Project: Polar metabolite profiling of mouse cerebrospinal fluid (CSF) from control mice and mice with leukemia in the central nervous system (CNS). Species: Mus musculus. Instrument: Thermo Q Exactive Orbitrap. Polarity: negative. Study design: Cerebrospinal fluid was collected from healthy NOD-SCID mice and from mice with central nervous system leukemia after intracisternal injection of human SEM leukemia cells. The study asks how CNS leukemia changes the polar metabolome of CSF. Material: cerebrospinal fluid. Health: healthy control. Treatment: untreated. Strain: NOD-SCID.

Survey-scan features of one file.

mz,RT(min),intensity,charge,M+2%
147.018,8.75,3.2e7,-,-
145.008,8.75,2.6e7,-,-
407.065,8.75,1.8e7,1,1
285.025,8.75,1.8e7,1,-
379.070,8.75,1.5e7,-,-
71.014,8.75,1.1e7,-,-
145.023,8.75,8.9e6,-,-
317.033,8.75,7.7e6,1,-
289.037,8.75,6.6e6,1,-
144.967,8.75,6.1e6,-,-
145.060,8.78,7.8e6,-,-
145.014,8.80,3.6e9,1,-
115.004,8.80,9.1e7,-,-
180.991,8.80,6.8e7,1,34
291.036,8.80,6.1e7,1,2
363.038,8.80,4.5e7,1,-
362.042,8.80,1.2e7,-,-
435.059,8.80,8.1e6,1,-
145.022,8.83,9.0e6,-,-
145.005,8.83,6.5e6,-,-
391.033,8.85,4.2e7,1,4
337.042,8.86,3.9e7,1,-
383.047,8.86,3.1e7,1,-
191.020,8.88,1.3e8,1,-
129.019,8.88,1.1e8,1,1
305.052,8.88,4.5e7,-,-
147.018,8.88,3.2e7,-,-
231.051,8.88,2.9e7,1,-
390.037,8.88,1.2e7,-,-
142.999,8.88,1.0e7,-,-
99.009,8.88,9.0e6,-,-
85.029,8.88,5.5e6,-,-
308.099,8.90,1.1e7,1,2
379.033,8.90,9.6e6,1,-
183.007,8.91,1.1e7,-,-
307.031,8.91,5.2e6,-,-
152.996,8.91,5.2e6,-,-
364.058,8.94,1.5e7,-,-
198.990,8.94,1.1e7,-,-
89.024,8.94,9.8e6,-,-
216.036,8.94,9.8e6,-,-
199.983,8.94,6.5e6,-,-
371.047,8.94,5.4e6,-,-
365.054,8.95,6.2e7,1,3
231.062,8.95,1.0e7,-,-
215.033,8.96,1.4e8,-,-
161.009,8.96,6.0e7,1,-
87.009,8.96,3.8e7,-,-
98.967,8.96,1.1e7,-,-
308.068,8.96,9.4e6,-,-
234.062,8.96,7.6e6,1,-
311.062,8.98,1.2e7,1,-
217.030,8.99,4.7e7,-,-
337.059,8.99,3.8e7,1,-
96.970,8.99,3.0e7,-,-
179.020,8.99,1.1e7,-,-
336.063,8.99,1.0e7,-,-
237.062,8.99,5.3e6,-,-
195.051,8.99,5.1e6,-,-
165.041,9.01,8.4e8,-,-
167.045,9.01,1.0e7,-,-
341.079,9.01,9.5e6,-,-
166.044,9.04,5.0e7,-,-
165.034,9.04,6.2e6,-,-
331.089,9.04,5.6e6,-,-
165.035,9.04,5.3e6,-,-
338.078,9.06,9.1e7,-,-
339.075,9.07,3.7e8,1,-
353.054,9.07,3.3e7,1,-
293.052,9.07,1.5e7,1,-
353.090,9.07,1.0e7,-,-
352.058,9.07,8.9e6,-,-
335.062,9.07,6.9e6,-,-
334.076,9.07,6.5e6,-,-
127.004,9.07,6.2e6,-,-
75.009,9.07,6.0e6,-,-
153.997,9.09,5.6e7,1,-
309.064,9.09,3.8e7,-,-
89.024,9.09,1.8e7,1,-
179.056,9.09,9.7e6,-,-
106.996,9.12,1.2e7,-,-
123.999,9.12,6.6e6,-,-
435.079,9.12,5.5e6,1,-
265.057,9.14,3.4e7,1,2
349.078,9.15,1.2e7,-,-
439.091,9.15,1.2e7,1,-
113.024,9.15,1.1e7,1,-
321.083,9.15,6.7e6,-,-
419.064,9.15,5.8e6,1,-
143.035,9.15,5.4e6,-,-
245.030,9.17,1.9e7,-,-
159.030,9.20,8.7e6,-,-
307.048,9.20,6.2e6,-,-
124.040,9.23,7.2e6,-,-
145.062,9.28,1.4e8,1,-
127.051,9.28,9.4e6,-,-
101.024,9.31,3.4e7,1,-
124.007,9.31,1.9e7,-,-
119.035,9.31,1.7e7,1,-
217.036,9.31,8.6e6,1,-
337.042,9.31,7.6e6,-,-
391.033,9.31,6.0e6,1,1
217.047,9.33,1.8e7,-,-
375.038,9.41,8.8e6,1,4
367.053,9.43,3.5e7,1,-
175.025,9.44,3.5e8,1,1
128.035,9.46,2.7e7,1,-
379.089,9.46,1.6e7,-,-
115.004,9.46,1.4e7,-,-
409.100,9.46,1.2e7,1,3
106.996,9.46,1.0e7,-,-
100.040,9.46,1.0e7,-,-
261.073,9.54,8.1e6,-,-
394.966,9.54,6.3e7,1,8
306.986,9.54,6.0e6,1,10
291.036,9.60,7.4e6,-,-
247.046,9.62,1.6e7,-,-
229.977,9.62,5.2e6,1,-
182.010,9.62,5.0e6,-,-
409.044,9.70,7.4e6,1,5
147.030,9.70,2.7e7,-,-
209.030,9.70,8.6e6,-,-
383.048,9.70,5.3e6,1,-
104.035,9.73,5.7e6,-,-
203.020,9.76,1.4e7,1,-
75.009,9.89,1.8e7,-,-
277.057,9.97,1.4e7,1,-
363.038,9.99,6.1e6,1,-
135.030,10.00,7.5e7,-,-
335.043,10.02,3.0e7,1,2
391.033,10.02,2.7e7,1,4
334.047,10.02,8.2e6,-,-
390.037,10.02,6.8e6,-,-
75.009,10.05,8.8e7,1,1
75.009,10.08,9.6e7,-,-
435.079,10.08,2.4e7,1,4
319.031,10.08,6.2e6,1,3
506.059,10.08,5.2e6,-,-
277.944,10.13,3.0e7,1,-
145.014,10.13,3.0e7,-,-
275.041,10.13,2.9e7,1,2
199.025,10.13,1.5e7,1,-
274.057,10.13,9.8e6,1,-
171.007,10.13,5.2e6,-,-
164.057,10.18,5.2e7,1,-
75.009,10.18,3.1e7,-,-
89.024,10.21,1.5e7,-,-
135.030,10.24,6.6e7,-,-
100.040,10.29,8.8e6,-,-
394.966,10.32,3.3e7,-,-
94.981,10.32,1.0e7,-,-
87.009,10.34,4.2e7,-,-
117.019,10.34,1.1e7,-,-
85.030,10.34,9.6e6,-,-
419.069,10.37,3.1e7,1,-
130.023,10.37,1.3e7,-,-
191.020,10.39,2.4e8,1,1
209.030,10.39,7.7e7,1,1
409.044,10.39,7.5e7,1,4
427.054,10.39,4.3e7,1,-
401.058,10.39,4.1e7,1,-
391.033,10.39,3.5e7,1,3
383.048,10.39,2.9e7,1,-
165.041,10.39,1.9e7,1,-
408.048,10.39,1.7e7,-,-
100.040,10.39,1.5e7,-,-
127.004,10.39,1.3e7,-,-
426.058,10.39,9.1e6,-,-
390.037,10.39,8.6e6,-,-
147.030,10.42,2.1e8,1,1
99.009,10.42,2.5e7,1,-
129.019,10.45,2.2e8,-,-
111.009,10.45,3.8e7,-,-
128.035,10.45,2.0e7,-,-
83.014,10.45,7.1e6,-,-
75.009,10.47,5.4e7,-,-
101.024,10.47,3.5e7,-,-
399.043,10.47,7.0e6,-,-
417.053,10.47,6.3e6,1,-
407.028,10.50,5.7e7,1,-
425.039,10.50,4.9e7,1,-
406.032,10.50,1.4e7,-,-
424.042,10.50,1.2e7,-,-
207.015,10.53,1.7e8,1,2
163.025,10.53,1.6e8,1,1
75.009,10.53,7.4e7,1,-
100.040,10.53,2.1e7,-,-
127.004,10.53,1.8e7,-,-
423.023,10.58,8.8e7,1,-
105.019,10.58,7.3e7,-,-
415.037,10.58,2.8e7,-,-
422.027,10.58,2.2e7,-,-
245.972,10.58,1.7e7,-,-
100.040,10.61,2.1e7,-,-
394.966,10.63,3.5e7,1,8
128.035,10.63,2.1e7,-,-
379.033,10.63,5.2e6,1,-
177.004,10.66,1.4e7,-,-
395.028,10.71,2.0e7,1,3
103.004,10.71,5.9e6,-,-
